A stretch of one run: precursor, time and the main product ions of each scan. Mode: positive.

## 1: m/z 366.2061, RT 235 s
110.0717	14
120.0827	100
132.0797	7
133.0961	7
136.0736	7
144.0824	21
148.0777	7
162.0938	33
163.0367	7
173.0928	7
197.0893	8
207.1150	78
208.1191	11
229.1437	7
253.1640	7
260.9972	9
271.1093	7
279.1706	15
283.1343	7
316.2096	7
323.2256	9
351.1535	8

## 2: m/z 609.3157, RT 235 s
102.0532	2
185.1693	3
187.1068	5
190.0979	2
201.1213	4
212.1597	2
216.1126	3
219.0829	2
249.1659	3
269.0904	2
275.0939	2
279.1440	3
303.1108	2
307.0030	4
346.1799	2
349.1115	2
366.1895	3
399.0236	2
403.1318	2
412.1577	2
496.3223	2
609.3142	100

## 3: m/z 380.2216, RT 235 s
117.0467	9
120.0840	34
129.1022	16
132.0811	12
141.1052	13
143.1208	21
158.0958	12
159.0986	14
172.0898	12
176.1101	17
187.1458	100
193.0996	10
201.0842	11
221.1294	11
229.1483	11
240.1620	9
242.0881	11
268.1261	11
270.0748	11
354.1746	13
356.1913	12
364.1206	10

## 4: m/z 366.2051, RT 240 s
120.0825	44
128.1071	20
129.1055	14
143.1207	8
156.0896	8
162.0914	10
166.0882	10
168.1046	10
173.1296	100
174.1327	10
201.1250	8
202.1332	8
206.0862	10
207.1147	13
231.0710	7
236.1499	7
239.1365	22
247.1245	8
252.1051	7
341.2327	9
341.2582	8
364.2221	15

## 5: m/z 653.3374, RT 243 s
136.0757	6
143.1187	3
177.0594	3
183.1467	3
185.0931	2
185.1265	5
187.0708	3
197.1313	2
201.1244	4
213.1627	3
215.1413	3
223.1590	4
224.9621	3
227.1168	3
229.1536	3
230.1146	3
298.1429	3
357.2102	2
449.1341	3
580.2486	3
598.2399	3
653.3409	100

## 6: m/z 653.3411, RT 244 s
173.1342	2
199.1456	2
204.9774	2
215.1436	2
230.1201	3
231.0941	2
304.1784	4
312.2350	3
314.1628	3
315.2242	3
355.2440	2
400.1400	2
409.0440	2
409.6729	2
411.4758	2
438.2269	2
464.2473	2
487.3118	3
543.4828	2
641.8351	2
651.1880	2
653.3414	100

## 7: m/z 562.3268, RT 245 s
120.0820	17
157.0988	23
167.1203	9
185.0928	26
186.0905	8
195.0768	13
201.1194	8
213.1254	7
215.1410	100
216.1482	10
217.0867	6
223.1024	7
229.1600	7
233.1672	28
249.1581	7
261.1651	15
284.1600	18
302.1738	32
312.1612	9
315.1666	7
321.0742	6
348.1949	16

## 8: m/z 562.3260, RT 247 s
120.0819	19
147.1272	15
157.0986	25
159.0924	38
171.1152	15
174.0852	16
180.1049	19
183.1190	23
187.1435	21
201.1228	19
203.1052	17
213.1533	18
215.1396	100
229.1558	26
233.1687	18
263.1398	24
284.1664	21
302.1715	58
303.1762	16
318.1815	32
329.1190	16
562.3265	16

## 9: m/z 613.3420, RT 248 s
120.0822	23
136.0791	24
157.1374	24
187.1403	19
197.1298	18
215.0395	17
215.1386	31
229.1539	16
230.1493	17
250.1761	18
299.1750	17
319.1483	20
321.1247	17
322.0423	16
341.1573	21
343.2517	25
397.0825	16
400.2576	17
525.3144	16
597.2922	18
611.3215	25
613.3396	100

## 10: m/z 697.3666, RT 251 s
136.0439	2
173.1295	2
180.1031	1
187.1053	2
198.1284	1
219.1195	1
229.0898	2
231.1753	1
243.0907	2
284.1240	2
284.1493	1
293.0381	2
320.1204	2
396.0464	1
397.2032	2
421.2214	2
553.3223	2
561.8130	2
572.1443	2
603.6337	1
695.2597	2
697.3673	100

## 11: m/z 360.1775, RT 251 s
110.0719	22
120.0463	21
120.0845	27
126.0920	30
129.1042	46
136.0771	34
157.1065	23
166.0917	23
180.1298	21
183.1523	23
188.0982	29
198.0584	21
199.1800	100
200.1853	22
209.0845	34
211.1080	22
260.1720	22
260.2072	21
277.9757	21
294.7419	22
299.0678	22
301.1486	21

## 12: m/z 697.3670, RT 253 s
133.0878	3
159.0871	4
200.1384	3
211.1427	5
214.1848	3
215.1365	7
229.1577	4
243.1420	4
247.1080	4
263.1375	4
284.1270	4
326.1043	3
365.0736	3
400.6680	3
423.5128	3
453.0843	3
457.0830	3
457.2462	18
458.2635	5
492.1538	3
524.1566	3
697.3660	100

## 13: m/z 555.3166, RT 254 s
120.0838	7
130.0652	11
155.0856	11
183.1476	15
187.0727	8
199.1109	7
199.1839	14
217.1195	37
227.1002	9
227.1751	18
228.1336	7
228.1788	7
229.1556	100
230.1597	14
301.1557	8
311.0412	7
312.2120	7
339.1930	8
355.1604	11
412.1833	15
413.1721	7
511.2443	7

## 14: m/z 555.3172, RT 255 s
110.0739	7
120.0819	7
127.0903	7
129.1035	7
155.0838	5
183.1489	8
199.1832	12
200.1413	6
217.1208	19
227.1052	13
227.1793	12
229.1549	100
230.1587	10
256.1324	5
271.1343	5
284.1275	8
301.1491	9
315.1661	7
395.1559	8
412.1831	9
541.2617	10
542.2670	6

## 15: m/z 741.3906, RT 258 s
99.0510	2
136.0779	3
155.0646	2
173.0824	3
196.1030	2
215.1429	4
258.1486	2
272.1232	2
278.1735	2
386.1077	2
413.2496	2
418.0477	2
514.1078	2
516.2664	2
544.5368	2
548.5053	2
599.7016	2
671.2996	2
699.2145	2
737.4112	2
739.4776	2
741.3899	100

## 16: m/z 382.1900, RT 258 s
120.0819	100
129.1080	17
139.0881	16
156.1348	13
166.0841	26
201.1186	17
202.0810	12
211.0436	12
230.1261	15
233.0672	16
235.1322	12
237.0380	12
241.1227	12
286.1501	14
323.2451	11
324.6583	12
330.6996	12
331.2143	14
348.2372	12
349.1811	12
377.7017	12
382.1890	59

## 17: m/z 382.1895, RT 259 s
120.0837	100
126.0871	21
135.0968	21
143.1185	31
150.0539	23
156.9814	21
160.0722	29
162.0895	23
173.0858	30
191.1171	43
196.1004	32
259.1461	21
279.1989	32
286.1098	21
292.0104	25
296.1339	27
299.1414	21
313.2135	26
345.9709	22
347.1662	42
359.1378	26
382.1861	37

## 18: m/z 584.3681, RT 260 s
121.1064	11
129.1085	10
132.1057	14
136.0759	31
143.1161	12
170.0629	16
173.1273	10
199.1818	38
206.0958	11
209.0922	37
227.1048	14
227.1776	28
229.1538	100
230.1600	18
243.1346	11
356.2181	15
380.1589	12
390.0982	11
410.1562	12
415.0579	10
472.2498	10
540.1625	10

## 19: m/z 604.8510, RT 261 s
120.0842	23
129.1043	35
136.0759	26
159.0892	20
184.8849	17
215.1404	16
217.1083	16
226.1233	17
227.1042	20
229.1552	100
230.1136	19
230.1560	23
231.1621	19
257.0481	16
305.0857	18
343.1536	20
351.1666	17
371.1968	17
379.0321	22
390.1140	19
395.1340	16
398.1247	19

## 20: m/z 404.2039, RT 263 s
99.0785	13
134.0612	13
143.0850	23
166.1415	13
171.0676	21
193.0747	26
239.1203	15
241.0422	13
246.1285	14
269.0977	14
276.8354	14
278.1069	13
301.1496	22
305.1487	18
309.0576	14
317.1505	13
335.1055	22
349.1746	18
388.1309	15
402.1387	21
402.1917	14
404.2003	100

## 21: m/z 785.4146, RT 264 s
133.0895	3
143.0723	2
174.0846	4
195.1227	2
268.1815	2
298.1904	3
346.1701	3
397.1826	4
428.1420	2
444.6597	2
468.1884	3
520.1300	2
526.2270	2
541.2664	3
555.2242	2
558.2916	2
648.1917	3
736.7280	2
738.3799	3
742.3065	2
783.3281	3
785.4164	100

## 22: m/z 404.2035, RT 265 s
57.9703	21
120.0832	33
163.0460	32
185.1011	27
192.1030	22
193.0694	25
197.0253	23
197.1273	26
201.0708	24
217.1078	27
226.1181	24
234.0736	25
240.1376	28
261.1309	26
280.1564	34
301.1381	26
338.1223	23
341.2421	34
349.1874	44
359.2460	43
402.2055	28
404.2017	100

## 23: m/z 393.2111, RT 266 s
117.0682	7
118.0647	22
120.0807	19
121.0826	15
130.0656	7
131.0762	10
132.0794	8
144.0812	15
146.0976	11
162.0910	7
164.0719	31
172.1141	7
190.0873	82
211.0878	8
271.1222	8
275.1094	7
277.0906	7
277.1485	8
303.1502	7
349.1821	9
351.1707	100
391.2368	7

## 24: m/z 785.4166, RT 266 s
120.0805	11
155.0764	7
209.9667	7
213.0890	8
229.1511	9
244.1457	6
298.2149	6
301.1398	6
343.0784	7
406.1526	6
429.1858	7
447.1621	7
453.6799	8
484.2645	7
517.5004	8
535.9897	7
594.7907	8
650.0565	10
675.9328	7
774.2612	7
783.3240	11
785.4147	100

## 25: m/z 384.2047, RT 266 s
120.0803	41
133.0847	41
136.0797	44
147.0415	41
149.0705	53
154.0861	39
161.0596	42
166.0880	68
176.0707	43
187.0954	44
193.0986	38
208.0948	37
228.0584	51
229.0922	44
240.1221	100
258.1065	41
269.1385	36
272.1234	52
307.3703	37
381.6984	53
382.2041	94
384.2010	74

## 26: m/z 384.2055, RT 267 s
120.0814	40
139.0529	35
147.1197	39
164.0732	62
166.0910	55
174.0742	31
180.1023	40
194.0823	32
208.0976	79
209.0933	38
210.1048	38
213.1120	37
229.0335	34
229.1493	43
240.1249	100
259.1400	49
284.0154	38
295.1469	40
331.2135	36
357.2002	43
382.2007	80
384.2011	42

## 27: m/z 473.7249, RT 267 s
110.0715	37
120.0816	82
121.0857	33
122.0726	37
129.1044	27
167.0928	72
178.0622	40
180.0997	22
186.1246	24
195.0879	100
196.0837	22
213.0876	56
217.1329	32
223.1554	27
228.1331	36
229.1115	27
230.1137	65
263.1346	24
269.1417	25
285.1555	21
308.1710	23
423.1960	26

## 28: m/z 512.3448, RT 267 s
120.0799	13
129.1055	16
136.0749	14
157.1332	32
169.1317	14
180.1031	17
185.1261	16
186.1293	15
187.1033	14
201.1245	12
214.1317	13
215.1381	100
216.1357	15
226.1547	11
229.1544	33
237.1204	13
244.0886	13
247.0964	14
255.1193	12
328.2218	14
336.1256	12
390.2180	17

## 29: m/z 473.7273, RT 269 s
110.0704	17
120.0826	67
133.0632	17
167.0934	54
178.0593	52
183.1487	17
195.0854	100
196.0942	22
199.1752	18
213.0851	37
228.1375	24
230.1135	33
247.1464	18
251.1490	18
263.1385	17
283.0967	20
302.1510	21
349.1647	20
366.1747	19
400.2063	18
423.1984	24
471.2480	20

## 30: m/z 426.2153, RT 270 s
120.0797	8
129.1030	6
144.0800	7
166.0919	8
180.1011	6
183.0825	9
185.1236	7
210.1120	17
211.1160	7
245.0940	6
251.1445	7
260.1462	6
270.1604	9
317.0843	7
320.1618	6
331.1736	6
331.2247	6
347.1697	7
349.1728	8
393.2106	6
423.2016	6
426.2163	100

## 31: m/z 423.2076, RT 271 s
99.0587	62
120.0814	85
133.0864	65
142.0856	68
186.0887	66
199.0936	63
210.1133	71
212.1001	55
230.0571	60
231.0591	54
238.0394	100
238.0906	88
277.0926	56
295.1260	60
321.1219	65
336.0814	62
349.1736	64
350.1919	52
378.1544	54
380.1657	72
419.2191	70
423.2068	68

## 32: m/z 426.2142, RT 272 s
120.0799	30
138.0277	18
152.1448	17
166.0950	18
175.1111	17
177.0683	19
180.1073	24
187.1451	17
187.9290	17
210.1118	19
230.1151	17
243.1168	18
255.1281	21
263.0637	19
271.0982	17
295.1802	31
341.0570	17
358.2255	17
391.1866	22
409.1931	17
423.1951	18
426.2141	100

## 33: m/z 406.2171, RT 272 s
120.0777	68
129.1024	44
133.0863	35
136.0756	51
137.0626	31
172.0654	39
200.1005	37
204.1341	31
215.1620	31
236.1506	33
243.1323	35
244.0941	45
253.1633	40
259.0902	31
262.1134	32
263.1443	33
270.1389	33
337.2042	38
383.2137	32
392.1441	32
404.1992	69
406.2191	100

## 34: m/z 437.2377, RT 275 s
99.0429	100
111.0436	46
120.0814	78
133.0859	39
136.0771	34
140.0656	42
143.0687	42
155.0700	59
159.0896	80
201.1224	32
243.1185	32
284.0905	35
305.1560	42
331.1670	35
344.1232	37
375.1991	46
391.1977	93
392.1408	36
392.1923	32
393.2089	69
435.2213	54
437.2383	62

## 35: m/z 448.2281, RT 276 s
99.0476	11
120.0832	22
129.1038	8
130.0654	12
132.1029	10
136.0731	11
159.0917	9
166.0833	8
173.1310	9
177.0989	9
180.0992	10
197.1183	8
296.1408	8
297.1304	8
301.1491	9
345.0609	9
413.2080	8
419.2205	9
435.2216	8
445.2110	13
445.7089	11
448.2256	100

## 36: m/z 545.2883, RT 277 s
108.0826	18
120.0819	45
127.0918	20
130.0673	18
136.0732	23
147.0421	18
159.0892	35
164.0673	28
167.0858	18
191.1181	21
197.1350	25
201.1224	23
215.1376	19
229.1546	37
230.1163	23
249.2139	21
421.2118	19
511.2807	26
542.7828	27
543.2794	25
543.7673	21
545.2866	100

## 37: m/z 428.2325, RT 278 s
120.0831	33
121.0865	25
126.0563	16
131.0814	25
155.0833	20
157.1368	38
180.1018	66
181.1073	25
185.1313	37
220.0813	16
229.1600	17
233.0779	17
236.1236	16
242.1729	16
243.1328	23
245.1868	26
280.7984	17
304.1373	22
337.2174	21
410.2401	19
426.1949	24
428.2277	100

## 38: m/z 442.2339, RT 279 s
119.0478	13
120.0801	28
136.0767	25
150.0573	56
150.0940	12
152.0707	16
154.0889	13
166.0881	14
168.1006	34
180.0995	19
227.1145	12
259.1449	15
275.1727	12
281.1291	16
283.1413	19
285.1378	17
293.1892	15
300.1359	12
301.1554	100
317.1475	82
318.1538	23
319.1597	24

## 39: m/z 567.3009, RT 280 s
120.0820	16
137.0579	9
144.0764	11
155.0714	9
159.0973	11
177.1107	8
217.1100	8
221.1033	12
243.1254	9
247.1051	11
261.1312	9
305.1596	12
320.1350	11
337.1883	9
349.1845	15
437.2323	12
542.7806	10
564.2943	28
564.7936	20
565.2544	11
565.2896	18
567.2969	100

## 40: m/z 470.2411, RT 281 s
120.0823	7
122.0636	5
130.0862	7
132.0793	5
144.0811	5
150.0543	28
151.0616	8
152.0711	6
155.0722	6
159.0900	9
249.1004	9
275.1147	6
281.1297	19
283.1228	5
301.1502	7
302.1627	6
319.1092	6
328.1117	5
391.1906	5
445.7112	5
467.2332	7
470.2405	100

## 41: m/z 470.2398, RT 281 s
130.0630	11
144.0809	13
150.0547	25
152.0711	15
159.0868	18
171.1125	11
173.1245	9
249.1017	15
250.1178	8
263.1075	12
277.0910	11
281.1277	12
282.1273	12
301.1568	8
321.1197	8
347.1634	14
349.1793	10
393.2028	9
435.2155	17
450.3259	9
467.7295	8
470.2402	100

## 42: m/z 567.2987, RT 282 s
91.0431	11
120.0790	20
133.0872	43
155.0743	20
177.1146	14
201.1287	14
205.1003	30
211.1480	12
239.1500	10
279.1371	11
287.1450	13
339.1723	12
349.1739	13
373.1856	11
393.2003	17
440.2049	11
447.2080	11
481.2690	14
564.2935	33
564.7924	22
565.2869	18
567.2949	100

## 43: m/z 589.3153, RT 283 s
110.0680	6
133.0848	17
137.0595	6
151.0899	6
197.1290	6
199.1785	10
200.1417	7
215.0918	5
217.1190	12
227.1758	6
228.0693	6
229.1204	8
229.1579	8
233.1632	6
261.1276	6
287.1548	9
349.1785	7
394.6674	6
586.3005	22
586.7999	26
587.3124	12
589.3097	100

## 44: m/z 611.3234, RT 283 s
120.0834	9
125.0477	9
133.0846	11
136.0767	15
159.0883	11
166.0837	13
177.1129	12
240.0945	10
251.0937	8
268.1133	9
285.1575	9
294.8280	9
305.1567	14
349.1849	12
393.2086	13
413.1464	10
470.2545	16
558.7591	9
608.3176	19
608.8179	13
609.3231	21
611.3216	100

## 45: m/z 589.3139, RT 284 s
111.0440	5
129.1017	5
133.0849	7
177.1132	5
185.1687	5
216.1355	5
217.1153	5
227.1742	6
229.1506	9
261.1320	6
277.0936	7
305.1575	6
349.1740	7
393.2061	9
473.2322	5
481.2582	9
564.2911	6
565.2981	5
586.3002	18
586.8001	28
587.3117	10
589.3099	100

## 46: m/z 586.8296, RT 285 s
111.0459	47
125.0573	32
133.0853	100
137.0570	35
144.0760	55
155.0682	50
157.1300	36
164.0712	31
175.0980	38
177.1077	48
182.0849	32
217.1052	29
249.1192	29
261.1280	34
263.1429	40
287.1414	35
305.1574	43
321.1162	35
331.1847	33
349.1787	35
393.2031	29
394.2113	38

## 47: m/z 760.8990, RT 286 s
129.1026	21
136.0763	14
155.0726	16
173.0924	30
173.1286	17
186.0906	16
201.1229	100
202.1252	14
219.1330	73
229.1181	33
233.1632	17
272.1600	23
290.1691	14
301.1425	15
328.1589	15
333.1549	14
344.1453	28
445.1933	17
498.2153	24
580.7991	17
616.8184	15
693.3521	23

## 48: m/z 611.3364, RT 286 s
120.0805	42
133.0870	84
155.0696	38
173.0770	22
177.1148	36
201.1210	26
218.1048	24
261.1284	25
305.1622	58
343.1628	46
344.1697	34
349.1799	38
370.1775	23
393.2066	41
419.2199	36
470.2619	41
484.3579	28
486.2534	38
608.3165	100
608.8184	95
609.3149	51
609.8163	43

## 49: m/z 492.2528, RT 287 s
120.0819	11
121.0816	8
133.0614	10
157.1300	8
159.0918	11
178.1223	10
180.0999	10
197.1318	10
212.0647	9
221.0964	9
227.1052	8
229.1547	10
231.1110	9
233.0652	10
240.1378	9
248.0348	8
263.1363	14
328.0860	11
331.1680	10
364.1520	9
489.2458	8
492.2504	100

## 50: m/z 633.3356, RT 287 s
120.0797	7
133.0897	10
136.0743	8
164.0695	10
173.1277	13
200.1368	7
201.1207	8
216.0956	6
217.0987	6
242.0978	7
244.0968	8
305.1570	9
375.2030	6
393.2082	7
437.2403	8
451.2376	7
459.2169	7
482.2635	6
608.3441	6
630.3274	14
630.8308	16
633.3377	100

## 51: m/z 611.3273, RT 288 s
111.0419	4
120.0797	5
133.0865	12
155.0722	7
177.1137	5
215.1402	4
217.1041	5
261.1317	6
343.1662	10
344.1718	9
345.1796	14
349.1824	4
393.2076	6
419.2207	4
437.2361	7
470.2654	8
486.2554	7
608.3132	19
608.8146	20
609.3170	11
609.8140	9
611.3241	100

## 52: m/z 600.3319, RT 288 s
111.0412	35
133.0864	100
141.0540	34
153.0579	29
166.0857	33
177.1108	38
187.1055	40
195.1217	29
199.0955	34
207.1122	29
217.1035	53
229.1573	31
261.1335	37
263.1519	29
300.1556	33
305.1546	65
345.1773	38
349.1819	84
393.2069	57
437.2407	62
438.2518	30
481.2563	54

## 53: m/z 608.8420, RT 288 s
133.0867	64
137.0616	40
155.0730	47
177.1100	42
217.1058	78
255.0490	38
261.1317	61
305.1550	47
331.1713	46
343.1643	96
344.1687	61
345.1773	53
349.1859	39
351.1890	39
393.2079	55
437.2398	56
463.2478	37
470.2631	82
481.2580	100
482.2661	49
486.2613	47
586.2997	61

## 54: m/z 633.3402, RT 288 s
111.0451	12
131.0695	12
133.0856	18
137.0605	14
148.0744	11
177.1128	15
180.1031	10
195.1523	10
239.1404	11
244.1245	12
245.0957	11
258.1641	15
290.1535	11
345.1448	12
393.2064	11
437.2371	13
520.1729	10
608.8393	11
630.3281	34
630.8257	11
631.3369	16
633.3348	100

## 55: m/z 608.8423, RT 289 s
111.0460	31
133.0862	100
136.0756	30
137.0589	42
153.0488	32
177.1107	74
199.0911	30
243.1202	37
261.1246	42
277.0984	33
287.0740	31
305.1499	36
331.1750	39
343.1678	44
344.1706	67
393.2067	70
437.2356	52
467.2194	32
470.2649	80
481.2561	29
486.2582	49
487.2543	50

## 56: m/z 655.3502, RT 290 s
133.0857	7
136.0725	6
155.0661	9
159.0844	7
261.1258	6
290.1730	8
305.1536	6
314.2070	5
335.2056	6
349.1874	10
377.1485	8
393.2020	11
437.2277	9
481.2618	9
525.2893	5
527.1121	6
547.2762	6
642.3155	6
652.3398	16
652.8478	11
653.3448	12
655.3494	100

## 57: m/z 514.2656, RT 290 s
120.0800	10
129.1034	6
133.0862	7
151.0399	6
159.0881	7
188.1055	7
195.1062	5
201.1208	6
217.1328	5
229.1083	6
229.1549	8
239.1066	8
246.1315	5
328.1142	5
386.0894	6
391.1946	8
393.2056	8
435.2168	7
437.2305	6
486.2597	7
512.2603	6
514.2626	100

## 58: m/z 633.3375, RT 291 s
111.0450	3
133.0853	10
155.0676	4
173.0788	3
177.1105	4
195.1220	3
229.1513	3
243.1260	3
287.1462	2
305.1551	4
327.1942	2
393.2061	4
394.2120	2
437.2325	6
481.2515	4
525.2834	3
608.3062	3
630.3284	17
630.8261	15
631.3311	11
631.8345	4
633.3360	100

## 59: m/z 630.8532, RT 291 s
99.0430	20
111.0432	20
112.0490	20
131.0711	32
133.0867	100
137.0584	21
144.0789	25
155.0668	40
177.1127	52
261.1282	62
265.1232	23
287.1423	22
305.1516	51
349.1772	38
393.2042	55
419.2232	23
437.2313	45
477.2237	24
481.2623	39
482.2654	22
525.2874	45
609.3102	21

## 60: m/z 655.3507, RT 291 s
113.0617	9
120.0814	14
133.0842	8
147.0798	7
173.0823	9
215.1421	6
239.1467	6
279.1633	6
287.1412	12
303.1410	5
305.1599	11
393.1980	8
437.2291	7
481.2651	9
482.2610	6
631.3315	7
652.3393	9
652.8445	28
653.2521	7
653.3475	15
653.8401	5
655.3466	100

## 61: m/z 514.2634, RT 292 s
86.9552	14
108.0427	13
132.0831	17
133.0868	13
136.0745	27
166.0516	17
171.1126	13
186.1176	14
207.1134	16
226.1183	13
229.1565	14
230.0783	20
245.1374	13
253.1092	12
261.1283	13
289.1480	18
315.1208	12
328.1210	15
353.0992	14
457.1541	12
512.2568	13
514.2614	100

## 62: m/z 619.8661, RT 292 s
95.0479	25
111.0467	41
133.0853	100
134.0889	33
137.0601	38
166.0872	28
173.0769	32
217.1031	28
239.1446	26
261.1335	29
287.1469	28
295.1309	25
305.1510	36
349.1768	38
393.2083	48
437.2312	53
455.9812	30
475.9908	28
481.2603	26
540.0030	61
558.0121	26
618.3054	27

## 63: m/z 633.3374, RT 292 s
111.0455	5
113.0618	4
133.0857	9
136.0749	3
155.0708	5
177.1114	4
217.1045	4
229.1481	3
233.0658	3
261.1263	7
305.1565	3
349.1822	7
393.2122	4
437.2315	6
481.2580	4
525.2887	5
609.3079	4
630.3232	15
630.8242	12
631.3262	6
631.8177	4
633.3345	100

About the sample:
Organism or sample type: Homo sapiens
Acquired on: maXis
Study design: MS/MS data were collected from human stool samples in a time course study.
Sample: method: maXis instrument, MS/MS; material: stool
Title: Human Stool Study from Human Stool
Repository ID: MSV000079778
